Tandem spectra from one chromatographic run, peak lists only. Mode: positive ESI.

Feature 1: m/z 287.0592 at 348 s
{"m_z": [88.0221, 116.0540, 117.0535, 170.9202, 178.9159, 221.9707, 224.9039, 230.9035, 237.1016, 270.9458],
 "i": [10, 100, 16, 10, 10, 10, 9, 11, 10, 10]}

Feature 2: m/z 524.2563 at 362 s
{"m_z": [146.9928, 147.1171, 275.1582, 283.8317, 361.2704, 383.2469, 401.2619, 481.2326, 482.2368, 522.3096],
 "i": [13, 14, 13, 14, 15, 22, 20, 100, 26, 14]}

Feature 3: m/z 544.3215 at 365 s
{"m_z": [104.1065, 107.9683, 127.1118, 166.0661, 184.0718, 369.1231, 389.8389, 412.8410, 505.3263, 526.3289],
 "i": [58, 13, 11, 13, 100, 11, 10, 10, 10, 11]}

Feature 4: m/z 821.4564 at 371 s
{"m_z": [165.1240, 289.1528, 290.1588, 292.2148, 307.1662, 308.1677, 353.9163, 428.9266, 536.8876, 751.0730],
 "i": [5, 100, 11, 6, 11, 5, 5, 6, 6, 5]}

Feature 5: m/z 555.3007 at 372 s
{"m_z": [177.0291, 233.0914, 235.0968, 246.9500, 251.0961, 288.1570, 289.1527, 290.1585, 291.1597, 307.1647],
 "i": [7, 28, 3, 3, 5, 4, 100, 21, 4, 18]}

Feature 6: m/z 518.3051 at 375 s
{"m_z": [104.1071, 104.1261, 146.9827, 289.1519, 313.2777, 314.1537, 315.0043, 369.8507, 459.2484, 460.2483],
 "i": [29, 11, 27, 11, 21, 8, 9, 8, 100, 29]}

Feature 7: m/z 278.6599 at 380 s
{"m_z": [104.1086, 112.9908, 154.9416, 162.9460, 192.9570, 210.9677, 228.9839, 236.9834, 258.0406, 272.9947],
 "i": [100, 66, 31, 29, 21, 34, 26, 22, 28, 29]}

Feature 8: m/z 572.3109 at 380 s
{"m_z": [104.1080, 105.1199, 146.9837, 349.1003, 423.1892, 424.2323, 445.2681, 446.2696, 504.3420, 505.3479],
 "i": [13, 8, 8, 9, 8, 9, 100, 11, 44, 10]}

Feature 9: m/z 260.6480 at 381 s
{"m_z": [104.1071, 116.9823, 125.0039, 136.9288, 162.9449, 172.9561, 180.9557, 184.0737, 192.9541, 222.0170],
 "i": [100, 30, 30, 40, 57, 37, 63, 61, 26, 26]}

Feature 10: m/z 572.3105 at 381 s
{"m_z": [104.1082, 105.1099, 363.0581, 396.6672, 423.2254, 445.2701, 446.2751, 504.3448, 505.3511, 506.3388],
 "i": [66, 32, 27, 21, 53, 100, 34, 75, 52, 24]}

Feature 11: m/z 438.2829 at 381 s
{"m_z": [104.1078, 189.0435, 192.9517, 232.9134, 266.2843, 267.2893, 284.2945, 335.8312, 364.2574, 365.2608],
 "i": [16, 13, 12, 14, 100, 21, 32, 14, 14, 12]}

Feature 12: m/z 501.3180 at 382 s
{"m_z": [104.1071, 104.1270, 255.1326, 372.8612, 399.2039, 424.9141, 445.2714, 446.2799, 471.8086, 483.2238],
 "i": [16, 5, 7, 6, 7, 7, 100, 6, 6, 6]}

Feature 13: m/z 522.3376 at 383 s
{"m_z": [104.1094, 110.0628, 125.0009, 184.0727, 215.1336, 395.2367, 433.2859, 485.1848, 485.3206, 504.3398],
 "i": [64, 18, 18, 100, 18, 19, 17, 17, 17, 19]}

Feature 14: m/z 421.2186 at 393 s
{"m_z": [141.0845, 146.9819, 158.9631, 203.0475, 214.9147, 221.0535, 249.1594, 279.1341, 321.1409, 322.1449],
 "i": [19, 95, 15, 26, 17, 64, 20, 17, 100, 28]}

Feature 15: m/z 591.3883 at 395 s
{"m_z": [184.0770, 189.0541, 291.1680, 304.9043, 337.1119, 365.1423, 450.8933, 508.8220, 522.2603, 526.1698],
 "i": [80, 67, 64, 100, 84, 74, 88, 75, 67, 77]}

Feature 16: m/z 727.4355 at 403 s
{"m_z": [226.9440, 288.9074, 333.9478, 409.2785, 446.8457, 475.1768, 523.7897, 528.8347, 556.8525, 599.2773],
 "i": [75, 69, 66, 71, 74, 75, 65, 100, 74, 87]}

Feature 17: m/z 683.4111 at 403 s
{"m_z": [133.0860, 184.0744, 281.1396, 324.8890, 335.1236, 421.1070, 440.8710, 455.6771, 550.8155, 667.2990],
 "i": [85, 80, 82, 90, 95, 93, 77, 75, 100, 95]}

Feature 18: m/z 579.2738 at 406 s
{"m_z": [107.9686, 184.0727, 193.1924, 301.1417, 302.1424, 316.1747, 377.2281, 466.9150, 505.2784, 577.3165],
 "i": [14, 41, 10, 100, 28, 10, 12, 12, 12, 13]}

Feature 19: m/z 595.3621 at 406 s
{"m_z": [223.0966, 226.9530, 236.9338, 291.0667, 317.1218, 318.1559, 327.0059, 398.8901, 532.3793, 591.8719],
 "i": [96, 76, 89, 96, 80, 100, 76, 89, 97, 77]}

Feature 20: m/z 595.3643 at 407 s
{"m_z": [111.1178, 116.0552, 123.9415, 298.8867, 317.1164, 331.0849, 386.2485, 517.3591, 530.0945, 537.2850],
 "i": [60, 62, 66, 82, 100, 74, 62, 69, 72, 65]}

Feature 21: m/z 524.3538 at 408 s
{"m_z": [104.1074, 107.9664, 125.1340, 184.0733, 185.0751, 258.1136, 259.1158, 341.3022, 447.2846, 506.3558],
 "i": [26, 2, 3, 100, 7, 5, 4, 7, 4, 3]}

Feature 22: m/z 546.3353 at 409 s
{"m_z": [104.1082, 146.9814, 197.1400, 247.2004, 270.3097, 309.1680, 341.3066, 403.8295, 487.2785, 488.2817],
 "i": [52, 20, 10, 11, 15, 11, 14, 10, 100, 36]}

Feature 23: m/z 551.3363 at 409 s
{"m_z": [184.0733, 214.1281, 216.1948, 271.3133, 300.9200, 301.1410, 371.8433, 380.2758, 387.1093, 433.3197],
 "i": [100, 48, 56, 53, 60, 70, 50, 54, 48, 54]}

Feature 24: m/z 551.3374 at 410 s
{"m_z": [111.0443, 164.0060, 180.0734, 189.9913, 259.1022, 270.3180, 272.9614, 278.9252, 321.0980, 391.2120],
 "i": [68, 76, 74, 88, 70, 100, 86, 68, 71, 68]}

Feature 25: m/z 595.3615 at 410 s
{"m_z": [200.9529, 236.0368, 279.0215, 294.9567, 295.1892, 325.9879, 380.0973, 423.8889, 453.1490, 506.7910],
 "i": [78, 82, 73, 79, 86, 75, 100, 84, 79, 82]}

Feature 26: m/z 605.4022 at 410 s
{"m_z": [107.9644, 184.0780, 200.9585, 280.9163, 288.9245, 293.1685, 330.9001, 487.2743, 503.3516, 603.3918],
 "i": [46, 66, 63, 50, 100, 51, 56, 53, 47, 49]}

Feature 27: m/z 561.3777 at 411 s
{"m_z": [175.9551, 240.9233, 293.2093, 303.1958, 308.9161, 406.8464, 481.3048, 493.1698, 532.8792, 553.3408],
 "i": [75, 69, 100, 91, 78, 88, 67, 81, 82, 75]}

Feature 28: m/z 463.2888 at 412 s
{"m_z": [111.0422, 142.9413, 186.0779, 242.1171, 277.1464, 337.1707, 409.2464, 420.1929, 447.2667, 461.2766],
 "i": [100, 97, 86, 71, 99, 80, 73, 80, 73, 86]}

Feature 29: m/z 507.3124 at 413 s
{"m_z": [107.9706, 184.0719, 230.9071, 237.9119, 281.1200, 293.1959, 313.1456, 462.2606, 489.2955, 504.3704],
 "i": [82, 88, 88, 90, 94, 87, 100, 94, 94, 84]}

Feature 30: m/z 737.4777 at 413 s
{"m_z": [124.9984, 184.0773, 226.9508, 338.2681, 356.9937, 375.2515, 395.9183, 462.7699, 533.8448, 558.7944],
 "i": [70, 67, 100, 76, 69, 73, 87, 63, 80, 71]}

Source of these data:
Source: Acropora yongei
MS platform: maXis
Study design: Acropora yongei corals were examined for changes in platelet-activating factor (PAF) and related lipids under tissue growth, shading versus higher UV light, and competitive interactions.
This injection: extract: 70% methanol; material: coral tissue extract; method: C18 UPLC, positive ESI, maXis Q-TOF
Data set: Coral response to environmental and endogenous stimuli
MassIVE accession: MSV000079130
